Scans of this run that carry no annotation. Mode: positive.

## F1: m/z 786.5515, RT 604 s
115.0768/1.2%
117.0927/3.4%
125.0015/1.5%
175.1358/3.3%
184.0758/100.0%
185.0792/5.0%
186.1254/1.4%
215.1476/1.1%
233.1794/1.9%
291.2215/1.1%
447.3012/1.1%
783.5271/2.6%
784.0292/2.4%
784.5260/1.3%
786.5486/73.9%

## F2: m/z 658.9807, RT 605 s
99.0815/27.8%
115.0772/16.0%
117.0938/14.1%
157.1243/100.0%
177.1206/14.5%
215.1684/24.1%
233.1763/14.2%
295.1941/14.4%
309.2830/59.8%
371.2484/13.2%
429.2890/20.9%
640.4408/18.4%
640.9339/20.2%
655.4541/23.6%
655.9525/17.7%
656.4568/18.1%

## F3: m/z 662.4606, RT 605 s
99.0816/2.2%
157.1245/6.7%
309.2839/3.9%
640.4398/2.9%
658.7745/2.2%
659.1102/2.9%
659.4441/11.2%
659.7670/2.2%
659.9492/4.6%
660.4506/65.5%
660.9524/59.8%
662.4608/100.0%

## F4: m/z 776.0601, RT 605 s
99.0816/1.8%
115.0763/3.4%
117.0921/9.6%
125.0015/2.3%
157.1078/2.8%
157.1227/2.8%
175.1354/9.5%
184.0759/100.0%
185.0787/6.4%
186.1274/3.0%
233.1786/4.6%
313.2015/1.7%
331.2150/2.0%
389.2566/3.6%
447.2968/2.5%
457.2401/1.8%
473.2336/2.7%
487.3331/1.8%
505.3371/3.7%
563.3854/3.6%
615.5084/2.0%
621.4247/2.7%
679.4681/2.2%
737.5138/1.5%
772.5383/7.6%
773.0333/2.2%
773.5625/6.4%
774.5385/2.5%

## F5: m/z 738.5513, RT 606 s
81.0724/1.2%
95.0869/1.9%
101.0618/1.5%
109.1027/1.6%
121.1024/2.4%
123.1179/1.2%
133.1022/1.4%
135.1181/1.8%
161.1337/1.5%
163.1495/1.2%
261.2233/2.4%
263.2407/3.6%
304.2669/2.8%
306.2830/3.4%
308.2990/1.2%
335.2610/1.9%
337.2791/2.6%
597.4952/84.6%
598.4982/38.1%
599.5031/8.1%
619.4734/1.3%
734.5079/1.4%
735.0079/9.0%
735.5066/6.8%
736.0129/2.2%
736.5080/1.2%
736.8184/1.6%
738.5577/100.0%

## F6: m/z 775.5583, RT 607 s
99.0813/2.7%
115.0767/4.0%
117.0926/13.8%
125.0020/2.0%
157.1062/3.6%
175.1353/11.9%
184.0754/100.0%
185.0809/5.3%
186.0906/2.0%
186.1267/3.9%
233.1771/5.9%
291.2212/1.9%
313.2023/2.3%
389.2576/4.4%
447.2971/5.9%
448.3031/2.1%
505.3395/5.3%
563.3815/3.1%
621.4224/3.3%
677.4532/2.0%
679.4727/3.3%
737.5090/2.4%
738.5131/2.1%
771.5316/4.7%
772.0251/14.6%
772.5521/15.2%
773.0281/4.0%
773.5579/7.2%

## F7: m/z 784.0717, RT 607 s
99.0819/1.7%
115.0780/3.5%
117.0925/8.6%
125.0011/1.3%
157.1061/1.5%
157.1235/1.4%
175.1362/8.0%
184.0763/100.0%
185.0795/4.2%
186.1287/3.7%
215.1487/2.7%
233.1787/4.7%
244.1676/2.8%
313.2036/2.2%
331.2155/1.7%
389.2552/3.0%
447.2968/4.2%
505.3401/4.1%
563.3787/2.9%
621.4204/2.3%
679.4669/3.3%
737.5093/1.8%
780.5245/2.6%
780.8539/6.7%
781.1861/6.4%
781.5301/5.9%
781.8531/3.0%
782.4833/5.1%

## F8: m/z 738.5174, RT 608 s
81.0715/1.3%
93.0710/1.4%
95.0869/3.2%
101.0613/4.1%
107.0867/1.7%
109.1026/2.5%
119.0877/1.2%
121.1034/3.9%
123.1190/2.1%
133.1023/1.4%
135.1173/2.5%
149.1351/1.9%
161.1344/1.7%
175.1503/1.2%
261.2253/3.3%
263.2402/5.4%
304.2674/4.6%
306.2837/5.1%
335.2630/3.0%
337.2794/4.1%
597.4954/100.0%
598.4988/46.9%
599.5019/8.4%
600.5065/1.3%
619.4772/1.4%
735.0089/6.2%
735.5071/3.5%
736.0090/1.2%

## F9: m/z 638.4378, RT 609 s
117.0928/2.0%
135.0836/1.2%
157.1219/2.7%
175.1385/1.7%
309.2779/4.0%
310.2882/2.1%
545.3804/1.3%
635.0986/1.9%
635.4351/3.3%
636.0853/1.4%
636.4347/3.8%
636.9327/2.4%
638.4366/100.0%

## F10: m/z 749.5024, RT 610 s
87.0460/2.2%
101.0601/11.1%
108.0865/1.5%
115.0766/2.3%
117.0902/6.2%
157.1198/2.0%
159.0999/1.3%
175.1319/2.4%
184.0734/2.7%
233.1733/1.4%
255.1607/1.4%
309.2788/2.5%
311.2602/1.5%
337.2714/1.6%
429.2816/1.6%
605.5523/13.5%
606.5544/6.6%
607.5512/2.2%
655.4930/1.2%
698.1181/1.3%
745.9976/1.2%
746.4990/3.5%
746.8140/1.9%
747.0137/3.9%
747.1463/1.7%
747.5025/22.3%
749.5032/100.0%

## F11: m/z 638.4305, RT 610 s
81.0329/2.4%
99.0812/3.6%
115.0751/2.7%
117.0913/6.3%
157.1228/5.1%
175.1323/3.3%
233.1767/4.4%
309.2813/10.2%
339.2916/2.5%
634.7430/2.1%
635.0852/3.1%
635.4144/5.1%
636.4205/6.5%
636.9250/3.7%
638.4301/100.0%

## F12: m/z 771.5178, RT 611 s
87.0444/1.4%
99.0824/1.4%
115.0754/3.6%
117.0899/4.4%
157.1232/2.9%
175.1330/3.7%
184.0738/47.9%
185.0760/3.0%
186.0920/1.8%
233.1762/2.6%
313.2039/2.0%
335.2573/1.9%
387.2376/2.4%
389.2516/2.3%
445.2825/1.8%
447.2939/2.6%
505.3314/1.9%
563.3801/1.9%
621.4208/2.2%
679.4583/2.1%
737.5016/2.2%
748.5208/1.3%
749.0222/1.7%
768.5222/1.5%
769.0282/1.4%
769.5227/3.4%
770.0175/2.5%
771.5158/100.0%

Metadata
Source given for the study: food metagenome
Mass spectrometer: maXis
Sample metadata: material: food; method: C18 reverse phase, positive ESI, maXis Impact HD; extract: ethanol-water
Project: GFOP - Food - Plate1-26;28
Keywords: Food, Global FoodOmics, GFOP, Beverage
